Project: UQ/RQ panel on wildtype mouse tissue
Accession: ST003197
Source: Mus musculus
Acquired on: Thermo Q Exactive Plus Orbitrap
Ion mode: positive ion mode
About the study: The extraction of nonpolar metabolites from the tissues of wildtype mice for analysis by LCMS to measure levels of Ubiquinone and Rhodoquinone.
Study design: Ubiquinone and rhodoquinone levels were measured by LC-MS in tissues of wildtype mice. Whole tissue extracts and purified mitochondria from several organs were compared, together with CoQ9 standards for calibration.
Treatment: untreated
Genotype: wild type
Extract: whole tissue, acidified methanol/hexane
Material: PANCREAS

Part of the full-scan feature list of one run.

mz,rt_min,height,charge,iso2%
861.616,6.99,1.6e4,-,-
907.653,7.04,2.1e4,-,-
884.688,7.05,1.7e4,-,-
948.755,7.05,1.7e4,-,-
640.592,7.05,1.7e4,-,-
892.696,7.05,1.6e4,-,-
614.488,7.05,1.6e4,-,-
635.464,7.06,2.0e4,-,-
918.708,7.06,1.5e4,-,-
951.685,7.07,1.7e4,-,-
932.786,7.08,1.7e4,-,-
744.567,7.08,1.6e4,-,-
919.747,7.14,3.5e4,-,-
888.807,7.15,3.1e4,-,-
738.508,7.15,1.7e4,-,-
910.722,7.16,4.2e4,-,-
884.708,7.17,4.1e4,1,41
951.693,7.17,1.9e4,1,-
862.783,7.18,2.3e4,1,27
615.575,7.19,4.1e4,-,-
639.411,7.19,1.6e4,-,-
841.722,7.21,2.1e4,-,-
935.723,7.22,3.2e4,-,-
910.706,7.22,3.0e4,-,-
780.551,7.22,1.6e4,-,-
905.758,7.22,1.5e4,-,-
626.667,7.23,2.8e4,1,-
879.743,7.23,1.9e4,-,-
775.573,7.23,1.8e4,-,-
810.576,7.23,1.8e4,-,-
672.530,7.30,2.3e4,-,-
649.449,7.30,2.0e4,-,-
950.785,7.32,2.5e4,-,-
677.473,7.34,2.5e4,-,-
810.561,7.34,1.6e4,-,-
928.854,7.35,2.9e4,-,-
929.836,7.36,1.7e4,-,-
949.777,7.37,4.5e4,1,30
863.620,7.37,1.9e4,1,-
942.781,7.37,1.6e4,2,-
941.743,7.38,1.9e4,-,-
905.637,7.38,1.6e4,-,-
914.749,7.38,1.6e4,-,-
653.450,7.39,1.8e4,-,-
817.474,7.40,2.3e4,-,-
942.272,7.40,1.7e4,1,-
933.823,7.41,2.0e4,-,-
904.837,7.42,3.8e4,-,-
965.727,7.42,1.6e4,-,-
651.452,7.43,2.2e4,-,-
966.738,7.44,1.7e4,-,-
652.447,7.46,2.5e4,-,-
929.265,7.46,1.5e4,2,-
687.395,7.49,1.6e4,-,-
851.795,7.50,3.9e4,-,-
885.688,7.50,2.5e4,-,-
929.757,7.50,1.7e4,-,-
693.466,7.50,1.6e4,-,-
702.536,7.50,1.5e4,-,-
915.732,7.52,1.9e4,-,-
916.255,7.52,1.6e4,-,-
776.575,7.52,1.5e4,-,-
857.766,7.53,2.6e4,-,-
884.674,7.55,2.0e4,-,-
916.758,7.55,2.0e4,2,-
928.739,7.55,1.5e4,-,-
836.579,7.55,1.5e4,-,-
940.731,7.56,1.9e4,-,-
688.525,7.56,1.9e4,-,-
941.729,7.56,1.9e4,1,-
666.463,7.56,1.6e4,-,-
918.709,7.56,1.6e4,-,-
640.593,7.57,2.0e4,-,-
649.440,7.57,1.9e4,-,-
922.740,7.59,2.4e4,-,-
870.717,7.59,2.0e4,-,-
614.490,7.59,1.7e4,-,-
861.619,7.59,1.6e4,-,-
785.592,7.59,1.6e4,-,-
949.626,7.59,1.5e4,-,-
793.568,7.59,1.5e4,-,-
907.773,7.60,3.3e4,-,-
737.558,7.61,1.7e4,-,-
638.606,7.64,2.7e4,-,-
774.436,7.64,1.5e4,-,-
666.640,7.65,2.5e4,-,-
696.653,7.68,3.6e4,1,-
610.611,7.68,2.1e4,-,-
615.575,7.69,4.6e4,-,-
938.733,7.69,1.8e4,-,-
785.591,7.69,1.6e4,-,-
925.771,7.69,1.6e4,-,-
939.730,7.73,2.6e4,-,-
693.470,7.73,1.5e4,-,-
935.712,7.74,3.3e4,1,-
870.720,7.74,2.4e4,-,-
774.448,7.74,2.1e4,-,-
914.737,7.74,1.9e4,-,-
909.690,7.75,4.7e4,-,-
817.450,7.75,3.4e4,-,-
883.678,7.75,3.2e4,1,-
913.721,7.75,3.2e4,-,-
621.440,7.75,2.8e4,-,-
920.722,7.75,2.7e4,-,-
917.705,7.75,2.6e4,1,-
907.645,7.75,2.6e4,1,-
863.620,7.75,2.1e4,1,-
631.541,7.75,1.8e4,-,-
937.732,7.76,3.5e4,-,-
912.730,7.76,3.4e4,-,-
891.689,7.76,2.6e4,1,-
880.609,7.76,1.7e4,-,-
886.699,7.76,1.7e4,-,-
796.520,7.76,1.6e4,-,-
872.744,7.78,1.7e4,-,-
737.554,7.79,2.2e4,-,-
666.470,7.79,1.8e4,-,-
925.752,7.79,1.6e4,-,-
787.606,7.80,2.0e4,-,-
810.576,7.84,2.1e4,-,-
811.587,7.87,1.6e4,-,-
933.686,7.89,1.7e4,1,-
915.702,7.90,1.6e4,-,-
787.614,7.91,2.3e4,-,-
806.566,7.91,1.9e4,-,-
665.463,7.92,3.4e4,-,-
913.733,7.92,2.4e4,-,-
871.726,7.92,2.3e4,-,-
761.598,7.92,1.5e4,-,-
693.470,8.00,1.5e4,-,-
919.725,8.01,4.4e4,-,-
686.404,8.01,4.0e4,-,-
894.715,8.01,3.8e4,-,-
867.700,8.01,3.4e4,1,-
922.746,8.01,2.9e4,-,-
835.572,8.01,2.9e4,1,-
752.515,8.01,2.8e4,1,-
939.733,8.01,2.2e4,-,-
861.604,8.01,2.1e4,-,-
688.524,8.01,2.0e4,-,-
774.435,8.01,1.9e4,1,-
886.712,8.01,1.8e4,-,-
889.659,8.01,1.7e4,-,-
785.581,8.01,1.6e4,-,-
934.708,8.01,1.6e4,-,-
907.662,8.01,3.3e4,-,-
910.698,8.01,2.6e4,-,-
884.687,8.01,2.5e4,-,-
879.599,8.01,2.5e4,-,-
938.737,8.01,1.8e4,-,-
936.709,8.01,1.7e4,-,-
643.369,8.01,1.6e4,-,-
880.623,8.01,1.6e4,-,-
757.462,8.01,1.5e4,-,-
891.683,8.01,2.5e4,-,-
885.697,8.02,2.8e4,-,-
610.612,8.02,2.4e4,-,-
935.691,8.02,2.4e4,1,-
870.720,8.02,2.1e4,-,-
785.592,8.02,1.5e4,-,-
738.507,8.02,2.1e4,1,-
905.633,8.02,1.6e4,1,-
841.678,8.02,1.5e4,-,-
784.584,8.03,2.6e4,-,-
621.436,8.03,2.3e4,-,-
788.625,8.03,1.8e4,-,-
649.447,8.03,1.6e4,-,-
780.549,8.04,2.2e4,-,-
732.555,8.04,1.5e4,-,-
750.524,8.04,1.5e4,-,-
788.621,8.04,2.3e4,-,-
774.448,8.05,1.8e4,-,-
936.712,8.05,1.6e4,-,-
935.690,8.05,2.4e4,-,-
649.442,8.05,1.8e4,-,-
908.675,8.05,1.7e4,-,-
886.701,8.05,1.6e4,-,-
861.622,8.05,1.6e4,-,-
817.474,8.06,2.7e4,-,-
819.599,8.06,2.1e4,-,-
870.717,8.06,2.1e4,-,-
943.721,8.06,1.5e4,-,-
891.692,8.07,2.6e4,-,-
938.730,8.07,1.6e4,-,-
787.610,8.07,2.1e4,-,-
871.722,8.07,2.0e4,-,-
744.566,8.07,1.9e4,-,-
658.512,8.07,1.5e4,-,-
610.612,8.08,2.3e4,-,-
811.596,8.08,1.7e4,-,-
879.604,8.08,1.8e4,-,-
705.506,8.08,1.7e4,-,-
785.590,8.08,1.8e4,-,-
935.837,8.09,2.1e4,-,-
783.573,8.09,1.8e4,-,-
863.621,8.11,2.1e4,1,-
883.665,8.11,2.5e4,-,-
884.684,8.11,2.0e4,-,-
605.420,8.11,1.7e4,-,-
775.573,8.11,1.6e4,-,-
